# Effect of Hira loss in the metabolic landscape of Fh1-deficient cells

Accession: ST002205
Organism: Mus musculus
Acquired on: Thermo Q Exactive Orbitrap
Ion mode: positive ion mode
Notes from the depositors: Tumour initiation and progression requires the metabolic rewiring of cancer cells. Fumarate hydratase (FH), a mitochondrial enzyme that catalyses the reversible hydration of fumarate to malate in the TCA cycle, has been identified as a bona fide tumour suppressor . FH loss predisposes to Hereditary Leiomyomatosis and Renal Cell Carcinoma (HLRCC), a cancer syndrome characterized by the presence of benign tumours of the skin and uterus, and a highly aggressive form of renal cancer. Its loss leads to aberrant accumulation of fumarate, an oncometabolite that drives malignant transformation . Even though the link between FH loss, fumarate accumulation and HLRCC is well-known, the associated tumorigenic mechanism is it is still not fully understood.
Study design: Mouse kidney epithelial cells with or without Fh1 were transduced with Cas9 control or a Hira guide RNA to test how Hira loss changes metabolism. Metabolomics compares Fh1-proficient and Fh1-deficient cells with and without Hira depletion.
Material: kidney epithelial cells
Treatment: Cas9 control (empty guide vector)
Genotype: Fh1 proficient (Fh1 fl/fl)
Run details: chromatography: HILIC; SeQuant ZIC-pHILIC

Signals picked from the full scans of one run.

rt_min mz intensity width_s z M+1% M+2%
6.92 98.984 4.2e5 25 - - -
6.92 145.049 3.7e5 12 - - -
6.92 759.220 2.5e5 10 - - -
6.92 261.159 2.3e5 7 - - -
6.94 125.071 2.3e6 25 - - -
6.94 215.094 1.6e6 46 - - -
6.94 212.111 7.3e5 31 - - -
6.94 118.065 6.8e5 13 - - -
6.94 124.047 5.7e5 25 - - -
6.94 162.119 5.2e5 14 - - -
6.94 182.092 5.2e5 29 - - -
6.94 275.103 4.7e5 28 - - -
6.94 190.116 4.4e5 52 - - -
6.94 196.080 4.1e5 44 - - -
6.94 308.196 3.4e5 6 - - -
6.94 148.097 3.0e5 17 - - -
6.94 85.028 2.7e5 6 - - -
6.94 420.212 2.6e5 14 - - -
6.94 183.101 2.3e5 34 - - -
6.94 127.039 2.3e5 17 - - -
6.94 503.122 2.2e5 6 - - -
6.96 223.107 2.4e6 27 1 14 -
6.96 213.094 2.2e6 35 - - -
6.96 380.173 5.3e5 36 - - -
6.96 148.042 5.1e5 10 - - -
6.96 391.284 4.9e5 45 - - -
6.96 164.116 4.7e5 18 - - -
6.96 164.070 4.1e5 20 - - -
6.96 167.059 2.2e5 5 - - -
6.98 182.072 1.1e6 13 - - -
6.98 276.195 6.3e5 56 - - -
6.98 384.221 5.9e5 51 - - -
6.98 140.011 3.5e5 7 - - -
6.98 447.159 2.9e5 6 - - -
6.98 421.199 2.6e5 13 - - -
6.98 437.132 2.4e5 20 - - -
6.98 385.196 2.3e5 20 - - -
7.00 250.051 2.4e6 25 - - -
7.00 183.078 8.7e5 25 - - -
7.00 142.086 5.3e5 62 - - -
7.00 244.118 4.8e5 42 - - -
7.00 302.070 4.8e5 17 - - -
7.00 363.154 3.7e5 6 - - -
7.00 107.048 2.7e5 7 - - -
7.00 252.048 2.6e5 10 - - -
7.02 239.138 2.1e6 57 1 14 -
7.02 251.000 1.1e6 65 - - -
7.02 369.213 4.8e5 27 - - -
7.02 206.081 4.3e5 24 - - -
7.02 209.069 2.9e5 20 - - -
7.02 72.081 2.9e5 5 - - -
7.02 163.109 2.8e5 14 - - -
7.02 370.185 2.3e5 10 - - -
7.04 365.206 8.6e5 56 - - -
7.04 121.065 6.4e5 25 - - -
7.04 229.118 5.1e5 46 - - -
7.04 217.107 3.6e5 35 - - -
7.04 198.097 3.5e5 14 - - -
7.04 213.112 2.8e5 71 - - -
7.05 79.021 2.1e6 7 - - -
7.05 212.117 4.9e5 28 - - -
7.05 158.154 4.6e5 58 - - -
7.05 182.069 3.9e5 21 - - -
7.05 218.102 3.4e5 23 - - -
7.05 758.220 2.7e5 20 - - -
7.07 166.086 7.0e5 8 - - -
7.07 212.115 6.1e5 14 - - -
7.07 98.983 4.5e5 27 - - -
7.07 212.072 4.2e5 44 - - -
7.07 204.063 4.0e5 8 - - -
7.07 184.088 3.8e5 25 - - -
7.07 262.143 3.5e5 21 - - -
7.07 177.054 2.3e5 6 - - -
7.09 327.158 2.1e6 7 - - -
7.09 182.074 1.2e6 10 - - -
7.09 228.123 9.1e5 30 - - -
7.09 212.078 8.3e5 15 - - -
7.09 193.095 7.4e5 25 - - -
7.09 313.175 7.2e5 69 - - -
7.09 158.081 6.3e5 30 - - -
7.09 150.058 5.8e5 16 - - -
7.09 193.133 4.3e5 32 - - -
7.09 91.054 4.0e5 10 - - -
7.09 280.121 3.9e5 32 - - -
7.09 170.081 3.6e5 6 - - -
7.09 102.091 2.8e5 7 - - -
7.09 251.054 2.6e5 9 - - -
7.09 154.086 2.5e5 24 - - -
7.09 136.087 2.5e5 6 - - -
7.09 87.044 2.4e5 7 - - -
7.11 137.079 1.7e6 27 - - -
7.11 182.073 9.3e5 23 - - -
7.11 226.045 5.4e5 22 - - -
7.11 366.210 2.3e5 21 - - -
7.13 168.069 5.3e5 50 - - -
7.13 137.060 2.7e5 18 - - -
7.13 184.097 2.2e5 22 - - -
7.13 292.035 2.2e5 13 - - -
7.15 161.092 4.2e5 32 - - -
7.15 438.178 3.5e5 28 - - -
7.15 174.992 2.7e5 13 - - -
7.15 421.199 2.2e5 14 - - -
7.17 160.133 1.7e6 17 1 7 -
7.17 149.071 2.5e5 8 - - -
7.19 79.228 3.5e5 14 - - -
7.19 112.076 2.5e5 12 - - -
7.21 178.122 5.3e5 25 - - -
7.25 308.090 2.6e5 13 - - -
7.27 79.021 2.0e6 9 - - -
7.27 147.121 1.6e6 22 - - -
7.27 79.450 2.9e5 9 - - -
7.27 91.054 2.4e5 9 - - -
7.27 212.015 2.2e5 19 - - -
7.29 88.076 9.9e5 9 - - -
7.29 290.134 2.5e5 24 - - -
7.31 249.184 2.3e5 15 - - -
7.34 98.984 2.4e5 14 - - -
7.36 144.102 1.0e6 20 - - -
7.36 212.075 2.7e5 19 - - -
7.42 88.076 7.4e5 8 - - -
7.50 79.672 2.7e5 19 - - -
7.52 98.984 2.3e5 17 - - -
7.54 551.061 9.1e5 19 - - -
7.56 130.123 4.7e5 145 - - -
7.56 418.553 3.4e5 20 - - -
7.56 339.047 3.2e5 17 - - -
7.56 447.051 3.0e5 25 - - -
7.56 608.057 2.5e5 15 - - -
7.56 611.052 2.4e5 25 - - -
7.58 179.040 7.6e5 25 - - -
7.58 150.058 3.3e5 9 - - -
7.60 444.056 2.7e6 32 - - -
7.60 147.065 7.1e5 19 - - -
7.60 389.056 4.9e5 29 - - -
7.60 111.044 3.0e5 19 - - -
7.61 336.052 1.6e6 32 - - -
7.61 285.046 1.1e6 34 - - -
7.61 664.056 3.4e5 31 - - -
7.61 181.037 2.7e5 21 - - -
7.61 417.554 2.4e5 12 - - -
7.61 420.549 2.4e5 10 - - -
7.63 129.054 9.8e5 19 - - -
7.65 503.050 1.3e6 32 - - -
7.65 442.059 1.1e6 30 - - -
7.65 553.057 1.0e6 24 - - -
7.65 165.076 7.7e5 19 - - -
7.65 287.043 6.8e5 29 - - -
7.65 144.065 6.2e5 49 - - -
7.65 505.047 4.2e5 25 - - -
7.67 497.059 2.7e6 32 - - -
7.67 554.056 1.1e6 25 1 55 51
7.67 393.050 1.1e6 31 - - -
7.67 605.061 1.1e6 30 1 32 103
7.67 660.062 9.9e5 30 - - -
7.67 79.228 8.2e5 30 - - -
7.67 662.059 7.4e5 32 - - -
7.67 609.055 6.8e5 29 - - -
7.67 79.007 6.4e5 29 - - -
7.67 723.051 3.4e5 27 - - -
7.67 78.785 2.8e5 21 - - -
7.67 874.071 2.6e5 8 - - -
7.67 289.040 2.4e5 28 - - -
7.67 452.044 2.2e5 27 - - -
7.67 185.097 2.2e5 19 - - -
7.69 550.062 7.7e5 19 - - -
7.69 177.043 7.7e5 24 - - -
7.69 283.049 7.2e5 27 - - -
7.69 79.450 5.8e5 28 - - -
7.69 200.113 4.5e5 19 - - -
7.69 445.054 4.5e5 14 - - -
7.69 419.551 3.4e5 16 - - -
7.69 127.050 3.1e5 30 - - -
7.69 873.072 2.8e5 13 - - -
7.69 875.070 2.4e5 10 - - -
7.71 340.046 2.6e6 32 - - -
7.71 448.050 2.1e6 34 - - -
7.71 707.074 1.9e6 31 - - -
7.71 552.059 1.4e6 23 - - -
7.71 342.044 1.2e6 30 - - -
7.71 391.053 1.1e6 30 - - -
7.71 131.047 1.0e6 16 - - -
7.71 495.062 9.6e5 32 - - -
7.71 658.065 9.3e5 30 - - -
7.71 450.047 8.2e5 32 - - -
7.71 135.066 6.6e5 17 - - -
7.71 656.068 5.9e5 27 - - -
7.71 220.118 4.4e5 28 - - -
7.73 721.053 1.2e6 32 - - -
7.73 130.050 6.9e5 39 - - -
7.73 603.064 6.6e5 28 - - -
7.73 154.050 6.6e5 27 - - -
7.73 395.047 6.4e5 31 - - -
7.73 199.108 5.3e5 27 - - -
7.75 287.059 7.3e5 7 - - -
7.77 112.087 1.7e6 3 - - -
7.77 304.086 1.7e6 21 - - -
7.77 373.150 8.3e5 6 - - -
7.77 390.177 7.3e5 5 - - -
7.77 212.075 4.3e5 12 - - -
7.77 303.090 4.1e5 7 - - -
7.77 153.066 2.6e5 36 - - -
7.77 156.102 2.5e5 13 - - -
7.79 141.066 1.2e6 50 - - -
7.79 212.111 4.6e5 7 - - -
7.79 395.132 3.8e5 6 - - -
7.79 309.041 3.8e5 7 - - -
7.79 402.159 3.7e5 9 - - -
7.79 212.128 2.8e5 13 - - -
7.79 216.095 2.2e5 8 - - -
7.81 383.217 2.2e6 73 - - -
7.81 323.174 1.3e6 46 - - -
7.81 226.107 3.8e5 48 - - -
7.81 339.620 3.6e5 7 - - -
7.81 114.055 2.8e5 17 - - -
7.81 520.129 2.8e5 8 - - -
7.81 606.220 2.3e5 7 - - -
7.81 237.123 2.3e5 5 - - -
7.83 228.123 6.2e5 56 - - -
7.83 416.155 5.4e5 12 - - -
7.83 332.185 4.1e5 44 - - -
7.83 171.096 2.7e5 23 - - -
7.83 364.116 2.4e5 8 - - -
7.85 149.023 6.7e5 52 - - -
7.85 172.097 4.2e5 78 - - -
7.85 550.707 2.8e5 9 - - -
7.85 218.102 2.7e5 46 - - -
7.85 170.081 2.5e5 26 - - -
7.85 155.081 2.5e5 39 - - -
7.87 274.187 5.5e5 9 - - -
7.87 288.143 4.6e5 52 - - -
7.87 243.137 2.7e5 5 - - -
7.87 140.071 2.7e5 6 - - -
7.87 261.144 2.5e5 12 - - -
7.87 472.232 2.2e5 5 - - -
7.88 400.243 2.6e6 73 - - -
7.88 252.997 6.9e5 57 - - -
7.88 147.022 4.8e5 10 - - -
7.88 414.259 4.6e5 24 - - -
7.88 391.283 4.1e5 27 - - -
7.88 188.092 3.0e5 36 - - -
7.88 275.258 2.3e5 30 - - -
7.88 239.148 2.3e5 23 - - -
7.88 285.181 2.3e5 8 - - -
7.88 212.012 2.3e5 15 - - -
7.90 190.107 2.0e6 68 1 9 -
7.90 148.097 1.8e6 14 - - -
7.90 123.055 1.3e6 34 - - -
7.90 162.112 1.1e6 9 - - -
7.90 166.086 9.3e5 83 - - -
7.90 167.101 7.0e5 42 - - -
7.90 139.050 6.8e5 53 - - -
7.90 130.086 6.4e5 24 - - -
7.90 158.081 6.3e5 24 - - -
7.90 327.157 6.1e5 5 - - -
7.90 142.086 6.0e5 28 - - -
7.90 225.134 5.6e5 45 - - -
7.90 141.113 5.5e5 51 - - -
7.90 231.124 5.0e5 45 - - -
7.90 120.081 4.6e5 71 - - -
7.90 122.081 4.5e5 29 - - -
7.90 428.275 4.1e5 27 - - -
7.90 98.984 4.0e5 13 - - -
7.90 150.058 3.9e5 24 - - -
7.90 177.054 3.0e5 27 - - -
7.90 249.123 2.8e5 20 - - -
7.90 146.117 2.8e5 5 - - -
7.90 117.074 2.6e5 10 - - -
7.90 149.027 2.5e5 13 - - -
7.90 245.149 2.4e5 53 - - -
7.90 162.043 2.4e5 13 - - -
7.90 152.071 2.3e5 10 - - -
7.90 172.110 2.2e5 14 - - -
7.92 353.206 3.9e5 31 - - -
7.92 127.086 3.5e5 33 - - -
7.92 230.113 2.8e5 19 - - -
7.92 89.071 2.6e5 29 - - -
7.92 240.170 2.6e5 22 - - -
7.92 276.066 2.5e5 23 - - -
7.92 265.165 2.4e5 28 - - -
7.92 374.062 2.3e5 17 - - -
7.94 79.021 2.1e6 22 - - -
7.94 90.091 2.1e6 15 1 6 -
7.94 386.195 6.8e5 14 1 12 -
7.94 377.140 5.1e5 14 - - -
7.94 331.201 3.1e5 22 - - -
7.96 370.233 3.4e5 35 - - -
7.96 228.195 2.2e5 17 - - -
7.98 88.076 2.4e6 49 - - -
7.98 74.097 1.8e6 73 - - -
7.98 117.066 1.7e6 16 - - -
7.98 132.065 1.0e6 16 - - -
7.98 111.117 5.8e5 37 - - -
7.98 100.112 5.0e5 35 - - -
7.98 97.040 4.1e5 19 - - -
7.98 384.221 4.1e5 38 - - -
7.98 86.096 3.7e5 14 - - -
7.98 129.102 3.6e5 21 - - -
7.98 100.076 3.5e5 38 - - -
7.98 185.092 3.4e5 34 - - -
7.98 136.062 3.4e5 31 - - -
7.98 180.102 2.9e5 19 - - -
7.98 151.086 2.5e5 29 - - -
7.98 202.107 2.2e5 6 - - -
8.00 313.175 7.4e5 48 1 21 -
8.00 409.176 7.1e5 16 1 28 -
8.00 138.066 3.6e5 34 - - -
8.00 99.055 3.4e5 29 - - -
8.00 261.159 3.4e5 28 - - -
8.00 156.138 3.0e5 24 - - -
8.00 102.091 2.5e5 16 - - -
8.00 227.139 2.5e5 17 - - -
8.00 197.090 2.4e5 10 - - -
8.00 181.097 2.3e5 7 - - -
8.00 243.149 2.2e5 12 - - -
8.00 253.179 2.2e5 16 - - -
8.02 157.097 7.0e5 50 - - -
8.02 98.983 4.3e5 15 - - -
8.02 305.251 4.2e5 54 - - -
8.02 232.117 3.1e5 33 - - -
8.02 246.181 3.1e5 16 - - -
8.02 200.173 2.2e5 10 - - -
8.02 186.113 2.2e5 13 - - -
8.04 401.247 6.3e5 51 - - -
8.04 276.196 5.3e5 41 - - -
8.04 405.171 3.5e5 30 - - -
8.04 223.096 2.3e5 17 - - -
8.06 212.078 6.4e5 19 - - -
8.06 142.097 2.4e5 17 - - -
8.08 244.118 4.0e5 45 - - -
8.08 183.078 3.4e5 16 - - -
8.08 198.112 3.1e5 36 - - -
8.08 457.268 2.4e5 21 - - -
8.10 144.982 2.0e6 36 - - -
8.10 90.055 1.8e6 7 - - -
8.10 241.154 1.2e6 50 - - -
8.10 114.066 4.1e5 50 - - -
8.10 301.142 4.0e5 12 - - -
8.10 225.123 2.4e5 19 - - -
8.10 348.028 2.3e5 10 - - -
8.12 440.205 7.5e5 52 - - -
8.12 316.162 5.6e5 48 - - -
8.12 344.034 4.9e5 36 - - -
8.12 372.065 2.6e5 29 - - -
8.14 204.087 8.6e5 12 - - -
8.14 258.152 2.8e5 7 - - -
8.14 299.161 2.7e5 21 - - -
8.16 332.999 4.2e5 50 - - -
8.16 188.175 3.1e5 41 - - -
8.16 180.102 2.6e5 10 - - -
8.16 242.158 2.3e5 21 - - -
8.18 90.055 2.2e6 9 - - -
8.18 215.102 5.2e5 77 - - -
8.18 212.062 3.5e5 12 - - -
8.18 212.068 2.9e5 23 - - -
8.19 212.111 7.2e5 30 - - -
8.19 212.130 2.9e5 6 - - -
8.19 271.165 2.8e5 16 - - -
8.19 302.138 2.5e5 14 - - -
8.21 658.248 2.7e5 7 - - -
8.21 427.154 2.6e5 30 - - -
8.21 205.109 2.4e5 6 - - -
8.21 212.056 2.3e5 8 - - -
8.23 186.221 5.7e5 59 - - -
8.23 298.096 4.8e5 42 - - -
8.23 195.122 4.3e5 45 - - -
8.23 332.005 3.9e5 43 - - -
8.23 326.159 2.2e5 24 - - -
8.25 98.983 4.6e5 12 - - -
8.25 136.087 4.4e5 16 - - -
8.25 144.085 4.4e5 24 - - -
8.25 401.194 3.7e5 13 - - -
8.25 217.107 3.1e5 33 - - -
8.25 317.154 2.8e5 20 - - -
8.25 147.076 2.5e5 19 - - -
8.25 135.101 2.4e5 17 - - -
8.25 92.070 2.3e5 6 - - -
8.27 172.116 2.4e6 71 - - -
8.27 458.216 1.5e6 10 1 20 -
8.27 446.168 9.8e5 34 - - -
8.27 157.170 7.5e5 68 - - -
8.27 279.159 7.1e5 75 - - -
8.27 258.124 6.6e5 7 - - -
8.27 205.037 2.9e5 14 - - -
8.27 86.096 2.6e5 8 - - -
8.27 212.015 2.3e5 30 - - -
8.27 501.222 2.3e5 5 - - -
8.27 184.097 2.3e5 14 - - -
8.27 165.102 2.2e5 10 - - -
8.29 194.117 1.8e6 76 - - -
8.29 204.098 4.9e5 13 - - -
8.29 289.139 2.7e5 26 - - -
8.29 227.139 2.5e5 21 - - -
8.29 269.039 2.5e5 7 - - -
8.29 430.070 2.2e5 14 - - -
8.31 247.057 1.1e6 12 - - -
8.31 286.201 4.0e5 42 - - -
8.31 480.127 2.5e5 7 - - -
8.31 149.071 2.5e5 14 - - -
8.33 486.280 5.0e5 42 - - -
8.33 176.092 3.1e5 10 - - -
